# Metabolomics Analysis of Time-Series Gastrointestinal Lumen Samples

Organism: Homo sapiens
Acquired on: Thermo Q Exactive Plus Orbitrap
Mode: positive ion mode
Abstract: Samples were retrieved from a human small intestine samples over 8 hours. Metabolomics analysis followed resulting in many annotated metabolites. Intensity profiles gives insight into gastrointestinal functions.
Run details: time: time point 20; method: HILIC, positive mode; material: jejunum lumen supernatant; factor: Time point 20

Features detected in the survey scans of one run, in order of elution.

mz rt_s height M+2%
142.004 388 1.8e5 -
500.305 388 1.8e5 -
445.303 388 1.6e5 -
597.289 388 1.2e6 8
113.108 388 9.0e5 -
146.981 388 6.3e5 -
115.123 388 4.1e5 -
214.068 388 1.7e5 -
280.151 388 1.6e5 -
214.035 389 5.3e5 -
141.139 389 2.0e5 -
76.076 389 1.8e5 -
431.385 389 3.9e5 -
83.061 389 1.5e6 -
754.452 389 4.7e5 -
61.040 389 2.8e5 -
350.209 389 2.2e5 -
481.329 389 1.7e5 -
444.381 389 1.6e5 -
218.139 390 3.5e5 -
464.302 390 1.7e5 -
313.086 391 3.0e5 -
212.075 391 1.8e5 -
769.367 391 1.7e5 -
60.045 392 6.3e5 -
358.144 392 4.0e5 -
214.071 392 2.3e5 -
464.193 392 1.7e5 -
77.039 393 1.6e6 -
80.050 393 2.9e5 -
214.037 393 2.7e5 -
526.316 393 2.0e6 -
212.093 393 9.0e5 -
548.298 393 3.5e5 -
336.139 394 3.2e5 -
214.030 394 4.6e5 -
524.300 394 2.1e5 -
77.039 395 1.8e6 -
343.264 395 2.6e5 -
121.966 395 1.6e5 -
304.167 395 9.1e5 -
214.034 395 6.8e5 -
326.148 395 1.8e5 -
113.108 395 1.3e6 -
102.128 395 1.1e6 -
214.146 395 6.0e5 -
151.097 395 2.8e5 -
60.064 396 2.2e5 -
83.061 397 1.3e6 -
101.079 397 4.6e5 -
498.284 397 2.0e5 -
214.143 397 2.0e5 -
134.118 397 1.8e5 -
118.087 397 1.8e6 -
60.045 397 6.4e5 -
391.285 397 1.8e5 -
214.150 398 5.4e5 -
576.341 398 3.4e5 -
630.423 398 1.9e5 -
226.218 398 1.6e5 -
152.057 399 2.2e6 -
268.105 399 1.2e6 -
290.087 399 4.9e5 -
306.061 399 1.8e5 -
145.134 399 1.9e6 -
113.108 399 1.4e6 -
252.035 400 1.6e6 -
268.009 400 2.2e5 -
274.017 400 6.7e5 -
503.062 400 2.7e5 -
464.193 401 1.1e6 -
60.045 401 6.6e5 -
115.123 401 5.1e5 -
83.061 402 1.1e6 -
88.112 402 5.6e5 -
76.076 402 2.3e5 -
150.113 402 6.9e5 -
88.112 403 5.7e5 -
102.128 403 1.2e6 -
139.123 403 1.3e6 -
198.177 404 1.9e5 -
102.128 405 1.3e6 -
230.187 405 7.8e5 -
60.045 405 5.6e5 -
118.087 405 2.2e6 -
114.092 405 4.7e5 -
116.107 405 3.4e5 -
80.948 405 2.1e5 -
113.108 406 1.7e6 -
214.147 406 6.2e5 -
496.328 406 4.1e5 -
302.208 406 2.2e5 -
265.155 407 8.5e5 -
101.079 407 4.6e5 -
100.112 407 3.4e5 -
105.045 407 1.8e5 -
118.065 407 2.1e6 -
102.128 407 1.3e6 -
72.081 407 4.5e5 -
60.045 407 4.2e5 -
289.224 407 1.6e5 -
253.153 407 5.9e5 -
115.123 407 5.5e5 -
450.177 407 2.2e5 -
195.158 407 2.0e5 -
275.135 407 1.8e5 -
259.148 408 8.3e5 -
160.181 408 2.3e5 -
117.139 408 2.0e5 -
146.166 408 1.7e5 -
118.065 408 2.3e6 -
160.134 408 2.6e5 -
72.081 409 5.0e5 -
145.170 409 2.1e5 -
196.160 409 1.6e5 -
116.107 410 4.5e5 -
511.376 410 1.0e6 -
80.948 410 4.5e5 -
368.162 410 3.7e5 -
495.380 410 3.4e5 -
382.202 410 2.8e5 -
383.401 410 2.1e5 -
74.094 410 1.6e5 -
75.100 410 8.7e5 -
115.123 410 7.7e5 -
88.112 410 6.1e5 -
60.045 410 4.3e5 -
122.081 410 2.0e5 -
82.945 410 1.8e5 -
172.083 410 1.8e5 -
214.086 411 2.0e6 -
113.108 411 2.0e6 -
513.300 411 2.5e5 -
230.053 411 2.2e5 -
129.103 411 1.8e5 -
118.065 412 2.3e6 -
338.343 412 2.1e5 -
295.166 412 1.1e6 -
713.069 413 4.4e5 83
338.051 413 1.6e5 -
214.032 413 5.7e5 -
711.072 413 3.8e5 -
709.075 413 2.4e5 -
340.048 413 1.6e5 -
717.063 414 1.9e5 -
198.177 415 1.9e5 -
336.193 416 2.8e5 -
86.909 416 1.6e5 -
158.118 416 1.7e6 -
450.177 416 7.7e5 -
84.911 416 3.8e5 -
72.081 416 6.0e5 -
158.068 416 5.0e5 -
80.948 416 2.6e5 -
172.083 416 1.9e5 -
511.376 417 5.6e5 -
214.035 417 4.9e5 -
495.381 417 2.5e5 -
383.401 417 2.2e5 -
122.081 417 2.0e5 -
214.110 417 2.0e5 -
289.939 417 1.6e5 -
115.123 418 9.6e5 -
88.112 418 5.8e5 -
249.062 418 5.2e5 -
228.197 418 1.6e5 -
409.188 418 4.5e5 -
146.060 418 2.4e5 -
159.092 418 2.1e5 -
227.080 419 2.0e6 -
243.054 419 7.6e5 -
417.238 419 7.1e5 -
214.145 419 3.7e5 -
257.112 419 2.7e5 -
416.232 419 1.9e5 -
235.130 419 1.7e6 -
194.109 419 8.8e5 -
196.121 419 8.8e5 -
251.104 419 6.6e5 -
144.983 419 5.7e5 -
211.136 419 2.8e5 -
214.034 420 5.4e5 -
263.140 420 5.0e5 -
234.124 420 4.5e5 -
402.201 420 2.0e6 -
103.054 420 9.9e5 -
438.272 420 6.7e5 -
424.257 420 5.7e5 -
418.175 420 5.2e5 -
149.060 420 2.4e5 -
91.054 420 2.1e5 -
167.084 420 1.6e5 -
107.049 420 1.6e5 -
173.131 420 2.0e6 -
127.125 420 7.6e5 -
425.277 420 3.8e5 -
210.051 420 3.0e5 -
180.050 420 2.0e5 -
354.201 420 1.9e5 -
109.092 420 1.8e5 -
218.101 420 1.8e5 -
113.108 421 2.4e6 -
257.075 421 4.3e5 -
332.219 421 4.2e5 -
115.123 421 1.1e6 -
431.385 421 3.0e5 -
280.151 421 2.2e5 -
244.094 421 2.2e5 -
112.051 421 1.8e5 -
273.049 422 6.9e5 -
196.024 422 1.6e5 -
88.112 422 6.1e5 -
292.175 422 2.9e5 -
114.893 423 4.4e5 -
118.066 423 2.2e6 -
122.925 423 9.6e5 -
274.874 423 1.6e5 -
88.076 424 2.4e6 -
100.112 424 5.6e5 -
280.819 424 3.5e5 -
282.817 424 2.1e5 -
448.742 424 1.7e5 -
375.204 424 2.5e5 -
252.046 425 1.5e6 10
542.733 425 6.6e5 -
156.043 425 4.4e5 -
374.810 425 4.2e5 -
544.731 425 3.6e5 -
626.695 425 3.1e5 -
234.126 425 1.6e5 -
115.123 425 1.2e6 -
458.771 425 6.6e5 -
124.923 425 4.5e5 -
189.053 425 2.6e5 -
710.656 425 2.1e5 -
376.808 425 1.7e5 -
206.887 426 1.0e6 -
83.061 426 6.3e5 -
460.769 426 2.9e5 -
208.885 426 2.5e5 -
116.107 426 8.4e5 -
214.148 426 5.0e5 -
767.257 427 2.0e5 -
291.976 427 3.6e5 -
375.937 427 2.9e5 -
88.076 428 2.4e6 -
208.014 428 1.9e6 17
115.123 428 1.3e6 -
603.373 428 3.2e5 -
214.150 428 3.2e5 -
387.128 428 1.7e5 -
118.065 428 2.2e6 -
141.159 428 1.5e6 8
683.295 428 1.5e6 18
218.077 428 1.4e6 -
95.153 428 5.0e5 -
220.075 428 2.1e5 -
106.087 428 2.0e5 -
302.039 428 1.7e5 -
434.190 429 3.9e5 -
122.064 429 3.8e5 -
293.114 429 2.3e5 -
112.896 430 7.9e5 -
100.112 430 6.3e5 -
67.485 430 3.9e5 -
202.103 430 1.6e5 -
144.102 430 1.6e6 -
629.365 430 2.9e5 -
114.893 430 2.3e5 -
196.024 430 2.2e5 -
72.081 431 7.0e5 -
115.123 432 1.3e6 -
92.037 432 1.6e5 -
228.087 432 5.0e5 -
258.110 432 2.5e5 -
115.123 433 1.4e6 -
295.166 433 1.8e5 -
172.097 433 1.7e5 -
118.065 433 2.2e6 -
96.922 433 1.7e5 -
175.072 434 2.0e5 -
214.030 435 4.3e5 -
72.081 436 8.2e5 -
102.128 436 1.7e6 -
115.123 436 1.7e6 -
246.109 436 2.9e5 -
85.029 436 2.6e5 -
206.136 436 4.3e5 -
130.087 436 3.0e5 -
126.137 437 6.5e5 -
142.004 437 1.6e5 -
126.137 438 1.5e6 -
185.196 438 1.2e6 -
128.140 438 6.5e5 -
165.099 438 2.5e5 -
66.116 438 2.3e5 -
176.140 438 2.1e5 -
431.385 438 1.9e5 -
267.156 438 1.6e5 -
116.107 438 1.0e6 -
149.125 438 5.1e5 -
64.103 438 3.6e5 -
260.054 438 2.4e5 -
154.084 438 1.7e5 -
176.066 439 5.3e5 -
196.024 439 5.1e5 -
95.153 439 4.7e5 -
244.080 439 4.6e5 -
430.163 439 1.7e5 -
115.123 439 1.6e6 -
141.159 439 1.2e6 -
72.081 439 7.8e5 -
115.087 439 7.7e5 -
137.069 439 2.9e5 -
322.056 440 7.3e5 -
186.129 440 5.0e5 -
306.082 440 8.2e5 -
74.094 440 3.5e5 -
102.128 441 1.7e6 -
284.100 441 1.3e6 -
88.112 441 6.2e5 -
152.057 441 4.7e5 -
514.325 441 1.8e5 -
88.076 441 2.1e6 -
96.159 442 1.1e6 -
74.085 442 3.8e5 -
144.102 442 3.6e5 -
75.100 443 2.1e6 -
77.039 443 1.2e6 -
246.096 443 8.7e5 -
224.114 443 7.6e5 -
237.124 443 4.1e5 -
396.214 443 3.3e5 -
281.150 444 3.3e5 -
126.103 444 2.1e5 -
129.122 445 2.3e6 -
115.123 445 1.9e6 -
72.081 445 8.3e5 -
112.095 446 4.1e5 -
116.107 447 1.2e6 -
143.155 447 6.1e5 -
88.112 448 6.9e5 -
77.039 448 1.1e6 -
260.152 448 2.2e5 -
214.145 450 3.7e5 -
217.155 450 1.2e6 -
87.092 450 3.1e5 -
88.112 450 6.6e5 -
72.081 451 8.6e5 -
282.121 451 6.0e5 -
276.135 452 3.4e5 -
194.023 452 3.2e5 -
150.059 452 1.7e6 5
133.032 452 3.3e5 -
88.076 452 2.2e6 -
72.081 452 7.5e5 -
200.989 452 4.3e5 -
74.094 452 3.6e5 -
157.103 452 3.3e5 -
112.103 452 2.1e5 -
141.074 452 1.9e5 -
160.037 452 1.6e5 -
141.082 453 5.0e5 -
202.073 453 4.9e5 -
623.378 453 1.8e5 -
298.116 453 3.0e5 -
70.065 454 8.7e5 -
117.139 454 5.3e5 -
237.124 455 4.3e5 -
118.065 455 1.6e6 -
88.076 456 2.1e6 -
115.123 456 1.8e6 -
80.948 456 2.6e5 -
216.923 457 2.2e5 -
118.066 458 1.5e6 -
255.099 458 4.3e5 -
381.870 458 1.6e5 -
194.118 458 2.0e6 -
214.037 458 2.1e5 -
351.033 458 1.9e5 -
117.139 459 7.0e5 -
115.123 459 1.5e6 -
70.065 460 1.3e6 -
214.151 460 3.3e5 -
88.076 462 2.0e6 -
293.058 462 1.3e6 -
100.112 462 5.9e5 -
315.040 462 5.7e5 -
337.021 462 2.6e5 -
70.065 462 2.1e6 -
145.170 462 9.6e5 -
207.059 462 2.5e5 -
115.123 463 1.9e6 -
102.128 463 1.7e6 -
118.065 463 1.5e6 -
72.081 463 9.0e5 -
117.139 463 8.8e5 -
246.096 463 3.6e5 -
224.114 463 2.3e5 -
90.977 464 5.4e5 -
